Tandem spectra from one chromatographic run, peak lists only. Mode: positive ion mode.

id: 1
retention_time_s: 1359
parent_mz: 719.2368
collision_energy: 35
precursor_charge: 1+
mz: [363.059,482.814,569.359,644.155]
intensity: [100,85,50,78]

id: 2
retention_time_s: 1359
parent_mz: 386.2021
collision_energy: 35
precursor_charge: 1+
mz: [133.158,178.153,178.790,196.949,240.881,252.946,259.083,277.245,281.077,295.100,297.105,311.198,324.324,325.984,341.769,351.304,366.058,367.724]
intensity: [13,50,13,13,15,15,46,25,13,100,19,37,55,17,15,20,31,51]

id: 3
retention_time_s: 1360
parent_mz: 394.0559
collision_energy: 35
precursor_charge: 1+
mz: [318.171,330.036,348.008,350.048,364.054,376.361]
intensity: [4,2,4,3,100,1]

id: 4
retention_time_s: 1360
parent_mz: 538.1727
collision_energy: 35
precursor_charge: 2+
mz: [231.014,259.100,264.053,294.599,302.264,324.265,330.161,333.993,344.957,368.057,395.114,406.147,409.151,434.152,472.127,527.219,602.783,735.031]
intensity: [6,6,8,5,8,7,11,8,5,100,75,7,8,42,62,9,17,100]

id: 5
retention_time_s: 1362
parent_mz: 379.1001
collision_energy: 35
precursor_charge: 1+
mz: [180.831,187.169,207.198,230.821,234.049,245.298,247.173,247.834,249.023,251.063,261.007,320.714,325.103,331.215,360.260,361.080]
intensity: [17,11,14,10,13,25,100,11,9,8,38,15,18,20,43,74]

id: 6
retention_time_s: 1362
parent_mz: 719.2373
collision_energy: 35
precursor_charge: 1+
mz: [395.204,527.390,569.559,673.310,687.282]
intensity: [44,66,35,100,53]

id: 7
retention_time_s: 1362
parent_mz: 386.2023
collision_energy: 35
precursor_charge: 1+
mz: [184.999,209.085,224.144,238.018,252.879,258.890,281.323,294.965,297.040,298.249,315.368,324.992,358.190,367.367,368.292,369.286]
intensity: [18,18,26,20,13,32,34,63,13,29,18,36,13,51,100,19]

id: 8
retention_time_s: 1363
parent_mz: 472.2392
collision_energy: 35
mz: [264.144,313.114,324.104,343.339,359.043,368.292,374.375,426.254]
intensity: [93,13,12,10,20,100,22,38]

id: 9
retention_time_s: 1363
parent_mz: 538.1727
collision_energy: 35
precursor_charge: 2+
mz: [264.054,278.914,301.899,330.000,334.250,367.480,368.120,393.989,395.046,409.291,433.696,434.301,472.201,473.859,493.272,527.258,602.917,734.982]
intensity: [21,11,9,5,12,18,100,5,79,11,15,23,36,8,8,14,11,89]

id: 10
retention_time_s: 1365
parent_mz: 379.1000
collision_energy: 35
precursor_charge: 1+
mz: [138.034,208.083,215.133,242.965,246.942,249.002,264.749,278.919,291.811,310.665,313.038,321.118,331.232,333.055,343.098,350.326,361.082,361.684]
intensity: [17,12,8,9,97,16,8,16,12,10,10,14,17,12,13,8,100,10]

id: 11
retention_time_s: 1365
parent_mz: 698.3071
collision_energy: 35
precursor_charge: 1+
mz: [453.800,482.843,565.584,593.203,680.069]
intensity: [39,50,31,72,100]

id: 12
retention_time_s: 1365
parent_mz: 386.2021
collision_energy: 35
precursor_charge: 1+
mz: [200.103,209.004,241.192,252.911,259.152,283.180,314.240,328.696,332.180,351.256,357.434,376.742]
intensity: [13,15,23,38,43,27,47,12,15,16,12,100]

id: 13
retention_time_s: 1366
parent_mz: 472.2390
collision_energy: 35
mz: [174.024,204.847,262.163,264.041,273.336,297.912,310.213,323.152,338.008,339.820,368.000,368.715,426.164]
intensity: [8,8,8,100,18,9,6,8,7,7,71,5,36]

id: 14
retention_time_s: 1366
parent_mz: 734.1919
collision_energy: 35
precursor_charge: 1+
mz: [255.140,317.981,330.091,364.111,376.151,393.968,394.687,450.289,469.985,489.976,496.161,525.922,601.739,622.569,644.295,670.928,690.129,716.330]
intensity: [3,5,2,23,2,100,9,5,3,10,3,74,4,9,3,3,3,3]

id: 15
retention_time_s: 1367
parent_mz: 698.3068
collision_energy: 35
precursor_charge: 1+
mz: [461.462,536.571,579.241,635.429,662.452,668.188]
intensity: [76,71,94,42,82,100]

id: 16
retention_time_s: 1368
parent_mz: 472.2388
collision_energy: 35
mz: [251.918,264.019,294.880,302.111,367.965,408.131,426.363,453.402,454.975]
intensity: [17,80,47,22,100,35,53,30,27]

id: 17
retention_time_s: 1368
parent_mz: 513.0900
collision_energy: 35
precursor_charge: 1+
mz: [379.318,395.061,495.223]
intensity: [2,100,3]

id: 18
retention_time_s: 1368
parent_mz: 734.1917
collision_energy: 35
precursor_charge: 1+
mz: [228.053,258.277,275.723,318.229,345.848,364.156,378.121,393.967,490.252,526.007,602.007,618.868,644.468,669.672,715.989]
intensity: [5,4,3,5,3,58,7,93,3,100,15,6,2,3,4]

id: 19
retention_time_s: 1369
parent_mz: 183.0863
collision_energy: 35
mz: [68.913,98.950,104.965,110.927,129.002,137.067,141.830,146.923,155.109,164.974,173.934]
intensity: [3,2,2,3,12,1,65,58,1,100,1]

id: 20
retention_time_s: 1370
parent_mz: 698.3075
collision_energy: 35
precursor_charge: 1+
mz: [520.714,522.275,536.301,595.290]
intensity: [64,59,91,100]

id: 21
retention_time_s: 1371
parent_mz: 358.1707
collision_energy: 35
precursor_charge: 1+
mz: [150.981,179.045,196.990,208.921,209.819,253.259,256.985,259.779,291.305,294.930,296.008,312.886,314.122,314.858,322.258,329.309,341.294,342.092]
intensity: [4,4,5,3,11,3,5,22,3,14,22,7,11,14,3,4,100,13]

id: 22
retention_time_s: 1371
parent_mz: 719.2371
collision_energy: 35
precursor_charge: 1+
mz: [246.011,379.186,475.389,558.142]
intensity: [54,73,54,100]

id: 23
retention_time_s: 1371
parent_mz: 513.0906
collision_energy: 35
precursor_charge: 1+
mz: [379.143,395.161,495.312]
intensity: [2,100,2]

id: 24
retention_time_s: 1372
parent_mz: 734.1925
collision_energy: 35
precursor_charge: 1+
mz: [228.002,309.960,364.124,394.062,435.995,462.139,469.765,490.092,496.022,512.031,525.148,526.161,601.997,666.589]
intensity: [3,2,53,100,4,2,2,6,3,3,2,76,10,5]

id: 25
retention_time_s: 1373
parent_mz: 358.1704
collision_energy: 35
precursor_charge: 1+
mz: [101.924,105.949,151.086,151.863,208.889,209.822,239.060,240.776,259.215,260.008,278.847,296.270,341.728,350.000]
intensity: [4,4,5,5,10,9,4,4,13,12,4,35,100,3]

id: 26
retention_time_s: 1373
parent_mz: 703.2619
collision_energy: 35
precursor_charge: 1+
mz: [261.142,363.257,491.272,570.484,609.198,626.630,641.535]
intensity: [7,100,10,10,8,9,16]

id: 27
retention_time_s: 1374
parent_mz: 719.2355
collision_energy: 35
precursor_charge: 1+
mz: [323.089,527.180,545.541,550.281,601.055]
intensity: [100,78,60,88,72]

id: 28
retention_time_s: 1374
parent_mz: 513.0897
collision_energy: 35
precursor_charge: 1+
mz: [379.330,395.063]
intensity: [1,100]

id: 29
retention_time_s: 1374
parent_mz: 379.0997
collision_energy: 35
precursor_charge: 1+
mz: [216.212,232.026,233.053,234.286,248.064,249.177,251.170,259.259,261.848,267.866,273.853,279.943,314.140,317.310,334.059,336.090,347.741,362.124]
intensity: [2,64,5,6,7,2,22,3,3,3,3,4,4,4,100,14,5,10]

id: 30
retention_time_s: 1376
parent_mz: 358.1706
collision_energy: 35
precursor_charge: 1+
mz: [101.924,116.080,151.116,226.974,255.169,260.040,271.182,295.074,296.134,312.735,315.145,323.351,335.257,341.362,342.005]
intensity: [3,3,10,3,2,5,3,7,60,3,3,4,3,100,21]

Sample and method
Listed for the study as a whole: Petroselinum crispum, blank sample
MS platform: LTQ-FT (Thermo Fisher Scientific)
Sample: treatment: cultivation shelf grown; organism: Petroselinum crispum; cultivar: Paramount; tissue: shoot
Title: LC-MS analysis of parsley
